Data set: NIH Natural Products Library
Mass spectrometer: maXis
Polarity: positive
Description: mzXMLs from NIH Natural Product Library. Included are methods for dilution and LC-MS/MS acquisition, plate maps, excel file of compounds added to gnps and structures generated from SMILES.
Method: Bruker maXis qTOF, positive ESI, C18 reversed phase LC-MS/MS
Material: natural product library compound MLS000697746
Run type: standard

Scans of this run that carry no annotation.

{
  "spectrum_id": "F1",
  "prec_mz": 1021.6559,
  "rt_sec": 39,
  "ions": [[133.9841,41],[232.9358,41],[413.3280,32],[592.7059,32],[717.6671,20],[722.0833,24],[727.9407,5],[736.6712,37],[739.6724,30],[755.6938,18],[763.7910,25],[866.0432,32],[906.8268,20],[943.9785,100],[944.9948,74],[946.0311,20],[947.8929,18]]
}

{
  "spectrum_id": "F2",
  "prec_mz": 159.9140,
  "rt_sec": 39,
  "ions": [[101.4851,14],[108.4954,100],[110.5010,49],[115.0534,33],[116.9699,43],[125.0075,60]]
}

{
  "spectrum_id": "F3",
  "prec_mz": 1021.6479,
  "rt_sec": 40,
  "ions": [[150.9795,30],[526.7014,16],[657.6868,15],[691.6379,11],[697.7493,46],[718.7982,13],[776.9385,26],[852.6420,11],[857.6415,14],[862.8661,30],[943.9785,100],[944.6668,11],[944.9918,25],[947.9484,38]]
}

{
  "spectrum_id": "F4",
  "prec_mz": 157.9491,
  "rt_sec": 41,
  "ions": [[116.0046,100],[116.9732,48],[117.0066,60],[124.9720,56],[149.9493,56]]
}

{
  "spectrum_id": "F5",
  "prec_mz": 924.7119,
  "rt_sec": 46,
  "ions": [[543.9620,4],[677.9777,8],[678.9594,4],[789.9868,10],[922.0074,100],[923.0084,26]]
}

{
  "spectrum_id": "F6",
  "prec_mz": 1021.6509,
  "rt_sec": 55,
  "ions": [[101.0045,4],[175.0899,8],[229.9443,4],[462.7788,19],[490.8376,20],[500.8090,53],[642.6549,31],[708.7800,30],[749.1317,4],[792.0281,16],[825.7289,21],[900.0251,31],[913.3954,4],[943.8163,19],[943.9814,100],[944.0670,16],[944.9752,46],[945.1436,13],[946.0249,27],[992.9830,23]]
}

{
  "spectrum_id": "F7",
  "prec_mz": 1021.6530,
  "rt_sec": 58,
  "ions": [[101.0026,36],[101.9529,9],[493.7523,30],[506.9656,39],[543.7838,33],[545.2188,22],[592.7975,38],[615.8416,50],[636.8007,41],[657.9369,26],[662.8008,28],[726.7010,30],[789.5770,30],[807.0374,17],[807.6821,29],[816.4675,30],[842.0371,5],[868.5287,21],[898.9808,26],[908.7101,23],[917.0325,38],[943.7311,19],[943.9752,100],[944.0366,70],[944.9938,24],[945.0199,27],[945.9886,37],[1001.9155,66]]
}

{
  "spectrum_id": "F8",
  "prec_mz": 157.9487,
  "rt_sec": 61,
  "ions": [[106.9604,100],[110.0097,71],[115.0469,96],[124.9718,94],[134.9463,86],[140.9489,69]]
}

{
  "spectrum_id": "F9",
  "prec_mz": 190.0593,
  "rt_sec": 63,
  "ions": [[116.9332,100],[125.9684,74]]
}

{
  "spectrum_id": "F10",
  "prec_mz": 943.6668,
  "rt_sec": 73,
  "ions": [[382.0963,75],[435.6740,45],[436.1103,52],[446.8828,11],[465.8618,91],[530.7827,100],[678.8049,64],[766.3553,11],[824.0643,86],[853.2886,11],[871.0394,23],[871.5858,11]]
}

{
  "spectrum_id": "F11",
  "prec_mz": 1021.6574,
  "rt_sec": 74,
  "ions": [[107.9671,47],[337.3888,5],[499.1572,35],[606.4773,47],[762.7342,22],[769.5873,28],[774.1879,14],[804.6912,41],[811.9114,50],[820.0071,27],[836.9178,32],[943.9912,100],[945.0200,33],[950.6143,14],[1001.9452,26]]
}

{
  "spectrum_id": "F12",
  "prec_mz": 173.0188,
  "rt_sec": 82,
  "ions": [[103.0005,100],[138.9525,88],[156.9606,97]]
}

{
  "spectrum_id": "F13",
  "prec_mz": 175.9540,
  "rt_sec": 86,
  "ions": [[104.9446,29],[132.0741,7],[138.9500,100],[158.9641,32]]
}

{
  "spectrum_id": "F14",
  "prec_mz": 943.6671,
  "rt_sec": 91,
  "ions": [[115.0641,100],[187.0652,80],[192.1378,11],[348.4010,89],[386.8422,76],[415.7593,58],[450.9188,80],[481.8180,58],[489.2932,11],[536.8809,98],[704.0138,60],[706.6620,44],[740.4465,96],[768.6941,62],[927.3127,33]]
}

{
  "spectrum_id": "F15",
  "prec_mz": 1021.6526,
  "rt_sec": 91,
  "ions": [[198.8749,20],[223.0998,48],[236.0108,37],[340.2320,5],[341.8750,25],[369.1099,32],[526.5092,40],[651.7281,27],[686.7053,44],[724.6901,19],[777.7427,21],[791.0649,33],[807.7155,17],[943.9017,44],[944.0035,100],[966.5566,34]]
}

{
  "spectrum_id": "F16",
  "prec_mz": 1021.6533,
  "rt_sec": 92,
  "ions": [[158.9642,50],[515.9495,13],[597.8093,27],[678.2719,25],[735.6938,27],[751.7269,22],[865.6801,34],[943.2233,37],[943.9720,100],[944.7643,13],[944.9781,35],[964.7013,24],[1005.9636,14]]
}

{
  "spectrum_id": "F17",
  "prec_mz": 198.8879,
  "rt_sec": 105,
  "ions": [[101.9507,48],[105.0710,38],[116.9310,37],[132.0031,40],[138.9476,48],[156.9599,100],[174.9851,47]]
}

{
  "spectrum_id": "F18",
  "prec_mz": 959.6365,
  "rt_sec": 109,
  "ions": [[107.9651,85],[249.0677,76],[249.9543,70],[293.2150,22],[408.9084,9],[488.7488,9],[489.7437,41],[507.7938,61],[601.3024,69],[623.7283,87],[625.7082,33],[628.0353,44],[654.4634,100],[657.7567,65],[688.0973,30],[688.2800,39],[709.1337,30],[729.9839,9],[954.2806,31]]
}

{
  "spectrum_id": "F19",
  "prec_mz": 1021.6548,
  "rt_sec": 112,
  "ions": [[208.8367,5],[392.9210,48],[504.5430,34],[710.7034,47],[777.7747,44],[789.9668,19],[833.3227,5],[862.8583,30],[886.4080,5],[911.9808,33],[914.3986,32],[922.0096,33],[944.0094,100],[944.9834,42],[948.6022,14],[950.6752,10],[951.3933,9]]
}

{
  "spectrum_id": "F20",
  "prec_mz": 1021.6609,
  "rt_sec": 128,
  "ions": [[98.0521,33],[523.1857,4],[588.8168,18],[649.6572,30],[669.1699,4],[697.6863,22],[734.9171,35],[778.4594,4],[831.1600,21],[848.2021,19],[865.6806,23],[885.8946,25],[918.6306,19],[943.9841,100],[945.0013,23]]
}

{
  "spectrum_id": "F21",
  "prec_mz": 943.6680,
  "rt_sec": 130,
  "ions": [[377.8911,76],[400.8156,88],[405.2428,12],[552.9320,86],[600.7178,41],[632.8787,12],[644.8008,74],[646.7885,45],[716.7287,48],[788.7489,69],[921.9867,100]]
}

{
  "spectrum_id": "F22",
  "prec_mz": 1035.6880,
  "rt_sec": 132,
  "ions": [[115.0317,40],[169.0823,6],[190.1263,14],[270.9701,33],[305.8006,6],[406.0844,6],[536.1982,6],[555.8935,44],[587.7636,49],[618.7583,6],[646.9653,11],[772.4062,47],[914.4416,6],[944.0029,100],[944.9837,17],[1014.5281,28]]
}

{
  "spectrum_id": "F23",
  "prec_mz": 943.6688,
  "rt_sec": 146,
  "ions": [[488.1863,80],[648.0796,46],[678.0329,59],[704.6419,44],[718.0771,87],[772.7880,100],[922.9595,26]]
}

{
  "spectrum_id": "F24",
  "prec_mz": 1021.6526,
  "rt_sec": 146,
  "ions": [[147.9936,48],[251.7198,35],[417.0302,35],[434.8604,34],[439.2292,25],[527.8615,25],[532.7381,27],[533.8044,25],[567.1226,22],[664.0754,19],[709.5002,51],[714.7158,36],[719.0854,50],[735.6500,45],[737.7946,33],[794.8306,30],[822.7398,28],[853.0130,19],[863.3503,33],[868.0468,53],[876.0046,30],[905.4062,11],[943.9930,100],[944.0724,12],[944.9777,25],[985.9203,31],[1001.9268,35],[1012.7665,24]]
}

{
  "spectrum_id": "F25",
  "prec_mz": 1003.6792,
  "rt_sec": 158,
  "ions": [[249.1244,60],[407.8548,51],[413.2707,48],[429.1555,42],[512.8791,63],[518.9957,51],[645.8466,40],[666.9307,34],[684.7968,61],[757.6362,49],[795.5428,91],[800.0513,7],[818.6625,28],[833.5010,43],[912.8828,22],[925.1429,45],[927.2023,30],[943.9712,100],[944.9704,43]]
}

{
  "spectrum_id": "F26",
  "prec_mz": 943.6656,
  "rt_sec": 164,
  "ions": [[336.9176,63],[472.9251,43],[552.3003,63],[671.8902,56],[681.0759,9],[700.7537,41],[772.6940,63],[797.7625,41],[838.0934,9],[849.0997,74],[878.1857,100]]
}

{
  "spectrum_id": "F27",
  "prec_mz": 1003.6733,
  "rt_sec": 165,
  "ions": [[156.0965,36],[223.1770,39],[719.4539,21],[742.9503,42],[783.0743,24],[788.9443,19],[790.1188,14],[900.8905,31],[901.9661,19],[943.9957,100],[944.0419,15],[945.0390,33],[945.9853,26]]
}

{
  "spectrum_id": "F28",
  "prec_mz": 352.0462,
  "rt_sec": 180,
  "ions": [[103.0995,25],[106.0609,43],[133.0504,15],[133.1675,47],[139.1285,39],[146.0558,46],[148.0717,50],[159.0646,45],[160.0694,41],[163.0046,41],[171.0629,46],[174.0932,47],[189.0987,100],[190.1017,29],[217.0968,90],[218.0969,48],[230.8929,23],[232.1103,46],[232.9085,21],[254.9229,51],[275.1273,35],[283.0036,39],[293.0555,30],[307.7600,39]]
}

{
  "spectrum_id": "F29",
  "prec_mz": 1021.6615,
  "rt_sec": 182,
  "ions": [[217.8513,25],[279.7085,5],[290.9332,51],[484.3157,42],[514.4224,5],[521.8613,23],[650.2655,54],[706.2757,38],[819.6775,25],[873.7209,20],[934.6545,27],[943.9999,100],[944.9353,34]]
}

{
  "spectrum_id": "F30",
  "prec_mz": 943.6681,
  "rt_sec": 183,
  "ions": [[107.9652,84],[135.0018,100],[333.1506,60],[341.1244,58],[465.1749,71],[468.3741,42],[487.2544,11],[491.9357,84],[530.7278,58],[586.9147,76],[588.0097,84],[607.8311,87],[623.7289,64],[674.2703,38],[750.4608,29],[752.8179,53],[753.6264,22],[767.7336,69],[767.7998,58],[801.9500,76],[832.8466,51],[837.4479,60],[837.9894,33],[921.9680,60],[931.6201,49],[941.6094,87]]
}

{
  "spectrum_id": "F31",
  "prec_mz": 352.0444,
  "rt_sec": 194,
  "ions": [[102.0050,11],[108.0406,9],[116.0525,9],[117.0580,9],[119.0062,10],[122.0675,12],[126.0555,10],[131.0702,11],[132.0410,9],[134.0623,10],[146.0596,31],[148.0753,18],[158.0595,10],[160.0742,66],[161.0811,14],[171.0980,9],[172.0743,14],[173.0808,9],[174.0887,49],[175.0951,11],[179.0943,11],[189.1046,15],[190.1046,9],[191.1127,10],[193.1238,9],[217.0957,100],[218.0976,14],[349.1729,17]]
}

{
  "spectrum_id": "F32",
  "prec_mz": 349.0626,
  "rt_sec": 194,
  "ions": [[97.8648,19],[104.9324,24],[109.0493,20],[132.0421,15],[134.0623,14],[145.0640,20],[146.0535,22],[146.8505,10],[148.0807,17],[155.0736,14],[160.0771,58],[161.0821,14],[172.0690,17],[174.0947,58],[189.1024,35],[191.1182,17],[201.8949,13],[206.9801,19],[215.8494,8],[217.0617,17],[217.0993,100],[217.1320,14],[263.1997,11],[301.0130,15],[322.0201,16]]
}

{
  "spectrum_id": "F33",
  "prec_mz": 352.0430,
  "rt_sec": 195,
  "ions": [[96.0462,10],[120.0660,15],[132.0504,19],[134.0603,9],[142.0736,11],[144.0829,12],[146.0589,19],[146.0966,16],[147.0650,17],[148.0752,14],[154.9993,12],[156.0829,18],[158.0583,15],[159.0679,26],[160.0761,72],[161.0808,18],[162.0555,10],[172.0726,13],[174.0913,36],[175.0960,12],[188.0710,11],[189.1015,37],[191.1165,13],[206.9143,10],[217.0974,100],[218.1026,13],[235.1068,20],[310.2052,10]]
}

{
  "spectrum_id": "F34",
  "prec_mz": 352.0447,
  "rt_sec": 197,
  "ions": [[105.0738,13],[108.0466,11],[113.1061,11],[115.0554,10],[117.0573,11],[118.0658,14],[129.9214,9],[131.8682,10],[132.0442,9],[133.0509,16],[134.0613,17],[143.0597,12],[146.0610,36],[146.0968,10],[148.0759,15],[158.0622,17],[159.0648,16],[160.0769,100],[172.0750,13],[174.0904,38],[184.9288,10],[188.0694,10],[189.1039,19],[191.1175,14],[217.0970,82],[218.0979,14],[235.1127,15],[309.9561,10]]
}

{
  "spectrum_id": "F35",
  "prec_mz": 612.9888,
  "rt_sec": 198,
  "ions": [[172.8976,46],[208.7678,36],[211.8576,5],[242.9868,34],[272.0654,61],[278.7670,31],[279.0096,46],[285.9909,47],[304.9484,45],[304.9936,38],[318.0911,100],[319.0942,80],[319.2224,35],[323.2176,38],[339.2852,41],[374.1395,39],[376.9550,30],[429.9064,24],[439.0164,37],[491.9709,51],[573.0959,11],[573.7679,64],[579.0096,12]]
}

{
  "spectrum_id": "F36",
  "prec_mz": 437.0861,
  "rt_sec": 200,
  "ions": [[112.9707,52],[140.0972,23],[141.0695,80],[178.8653,89],[192.0990,75],[198.1821,52],[237.0207,68],[252.9939,93],[257.0750,66],[303.7506,9],[310.8715,73],[324.8621,54],[331.2140,100],[342.2539,64],[361.2709,55],[378.8820,43],[397.0668,61],[398.1899,54],[403.2817,48],[403.3377,48],[414.6640,9],[420.2635,48],[430.2491,9]]
}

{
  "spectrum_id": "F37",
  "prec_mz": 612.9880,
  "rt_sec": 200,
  "ions": [[213.1037,18],[226.0882,21],[238.0083,18],[271.1142,23],[281.0413,6],[298.9241,19],[318.0958,100],[319.0981,33],[352.1667,17],[354.3738,15],[373.9317,13],[374.1404,19],[375.1335,12],[384.8676,5],[426.2992,14],[434.8230,23],[440.0972,8],[444.0056,17],[480.6737,25],[496.9588,14],[584.9443,26]]
}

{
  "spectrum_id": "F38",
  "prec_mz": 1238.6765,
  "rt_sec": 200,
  "ions": [[107.9694,34],[185.0480,16],[318.0889,100],[319.1085,26],[320.1012,42],[323.2928,19],[374.0780,23],[374.1357,15],[375.1450,9],[432.0799,21],[511.7892,14],[512.7172,7],[516.9139,9],[644.7246,26],[896.7194,14],[943.9622,18],[944.0172,19],[1011.6710,20],[1054.8718,10],[1106.9872,12],[1221.8929,15]]
}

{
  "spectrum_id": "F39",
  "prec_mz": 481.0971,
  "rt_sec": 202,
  "ions": [[164.8289,19],[170.9691,54],[223.8763,8],[260.0867,49],[272.0262,100],[289.0081,32],[303.1440,58],[331.2137,61],[340.9922,73],[369.0294,46],[371.2388,8],[373.1548,75],[405.7156,8],[477.3329,25],[478.9431,49],[479.2559,83],[479.3091,53]]
}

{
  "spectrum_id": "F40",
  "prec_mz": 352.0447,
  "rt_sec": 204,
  "ions": [[96.0446,7],[106.0628,13],[117.0595,12],[127.0652,8],[131.0763,14],[132.0456,17],[133.0512,10],[134.0607,19],[142.0623,11],[146.0597,65],[146.0960,23],[147.0600,12],[148.0746,29],[149.0899,7],[154.0600,10],[158.0567,14],[160.0750,79],[161.0804,15],[172.0773,11],[174.0562,20],[174.0898,49],[175.0938,23],[189.1013,50],[191.1197,15],[216.1038,11],[217.0963,100],[218.0982,14],[235.1084,12]]
}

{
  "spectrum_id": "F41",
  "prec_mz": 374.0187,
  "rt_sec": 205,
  "ions": [[157.0003,59],[161.0763,64],[164.9489,93],[174.9606,93],[215.0576,39],[217.0879,61],[222.9152,46],[230.0677,45],[262.1125,57],[263.0801,77],[265.0918,30],[265.9285,100],[298.1399,9],[310.9064,46],[314.9235,68],[326.9675,27],[335.2189,9]]
}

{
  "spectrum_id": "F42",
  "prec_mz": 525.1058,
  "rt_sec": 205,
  "ions": [[159.0117,53],[173.0467,64],[187.1058,32],[200.9344,71],[204.9834,82],[233.1299,16],[239.0226,47],[257.9947,82],[310.0612,52],[345.0762,40],[352.0283,100],[360.8585,47],[374.1432,53],[379.8780,47],[391.1163,48],[392.9566,53],[399.4377,74],[419.7575,53],[446.8869,39],[453.9277,64],[522.9752,50]]
}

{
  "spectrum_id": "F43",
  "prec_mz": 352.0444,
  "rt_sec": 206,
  "ions": [[104.9914,8],[106.0656,9],[115.0508,7],[117.0572,9],[132.0397,15],[132.0782,9],[133.0526,14],[134.0588,18],[145.0583,11],[146.0615,31],[148.0763,24],[156.0789,11],[158.0609,7],[159.0634,7],[159.8938,7],[160.0747,100],[161.0760,14],[161.1142,7],[162.0881,10],[172.0760,13],[174.0912,38],[188.0708,14],[189.1028,35],[190.1053,8],[191.1190,10],[216.9823,6],[217.0970,81],[219.0954,6]]
}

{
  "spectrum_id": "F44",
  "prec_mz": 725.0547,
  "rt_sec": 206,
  "ions": [[107.9693,37],[133.9816,27],[164.9821,26],[201.0078,34],[213.1007,51],[281.0078,48],[338.3582,33],[340.1140,5],[370.8358,36],[374.1435,100],[375.0677,28],[375.1512,64],[410.8870,43],[415.1786,43],[424.8577,18],[424.9193,39],[455.7745,31],[481.7430,24],[485.9195,31],[511.0063,37],[515.7904,37],[550.9161,31],[573.7772,41],[597.9154,38],[615.0355,36],[624.6832,47],[630.1271,38],[705.4128,27]]
}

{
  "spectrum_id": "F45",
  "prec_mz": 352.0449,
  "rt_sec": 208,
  "ions": [[106.0677,6],[127.1235,6],[130.0684,18],[133.0494,21],[134.0582,10],[146.0589,27],[146.0960,14],[147.0640,8],[148.0753,18],[156.0778,10],[158.0586,21],[159.0669,8],[160.0758,100],[161.0812,18],[162.0488,7],[162.0867,11],[172.0752,16],[174.0887,39],[175.0924,8],[188.0677,10],[189.1015,68],[190.1079,15],[190.1755,7],[191.1170,12],[217.0970,100],[218.0971,23],[222.9478,6],[235.1086,15]]
}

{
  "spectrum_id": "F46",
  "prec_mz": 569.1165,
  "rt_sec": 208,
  "ions": [[160.0222,100],[209.1730,65],[210.9272,65],[230.9288,28],[280.9710,56],[288.9841,70],[318.8810,39],[326.8774,96],[347.3537,28],[364.9114,70],[374.1585,68],[381.8200,26],[401.9675,82],[442.5135,19],[454.8062,67],[461.0500,81],[524.2731,40],[545.9568,58],[561.4582,40],[565.2988,32],[566.2883,56]]
}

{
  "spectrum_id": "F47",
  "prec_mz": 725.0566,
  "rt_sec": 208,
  "ions": [[198.0671,24],[235.0757,19],[271.8552,18],[369.9778,17],[370.7554,16],[374.1462,100],[374.1970,8],[374.2933,7],[374.7015,15],[375.1572,40],[384.8400,18],[394.1095,24],[410.3828,12],[433.7899,21],[452.7923,17],[500.8705,17],[510.8347,19],[514.8641,8],[540.8626,9],[544.8599,15],[562.0573,21],[571.2484,15],[595.6691,11],[632.0370,17],[657.3588,15],[659.2124,13],[688.6980,15]]
}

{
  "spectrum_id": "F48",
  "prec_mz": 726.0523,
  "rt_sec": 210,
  "ions": [[165.7962,20],[217.0998,14],[265.1115,7],[275.8498,8],[326.9605,14],[366.6856,17],[374.1492,100],[375.1521,13],[378.8510,8],[470.4353,12],[471.9777,12],[472.1636,14],[486.9207,8],[522.0520,12],[565.0864,18],[588.1401,9],[592.2307,9],[624.8728,10],[646.2316,11],[666.7051,5]]
}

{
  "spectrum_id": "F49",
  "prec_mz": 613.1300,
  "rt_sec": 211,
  "ions": [[158.9666,67],[203.0192,59],[206.0220,90],[234.8044,10],[237.0758,57],[250.9908,10],[257.0558,100],[266.1819,75],[331.1774,67],[332.8238,51],[335.8406,65],[374.1416,76],[375.1257,86],[375.9588,94],[381.2021,10],[402.0875,67],[408.1324,55],[412.7734,45],[416.8757,69],[417.4164,20],[424.8252,71],[443.8378,88],[450.7494,49],[496.8123,73],[502.1143,55],[525.7646,51],[604.9247,88],[611.2313,53]]
}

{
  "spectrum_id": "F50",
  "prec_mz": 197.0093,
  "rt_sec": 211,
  "ions": [[116.9310,45],[116.9784,38],[120.9530,43],[122.9487,35],[140.9560,31],[156.9579,100],[161.0183,36],[166.9642,40],[172.9499,33]]
}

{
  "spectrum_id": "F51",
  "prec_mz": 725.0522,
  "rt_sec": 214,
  "ions": [[135.0041,31],[219.9388,34],[223.0966,49],[241.9578,22],[248.8355,33],[251.9376,38],[335.8807,37],[359.0197,29],[374.1465,100],[375.1529,61],[376.1633,50],[376.3795,17],[378.8973,25],[394.8726,28],[457.7910,23],[468.0811,25],[485.8933,28],[489.0132,44],[491.1810,34],[496.3953,36],[512.1178,21],[515.2167,24],[516.7584,38],[528.1723,21],[559.0841,42],[573.0053,11],[583.9337,8],[605.7816,18]]
}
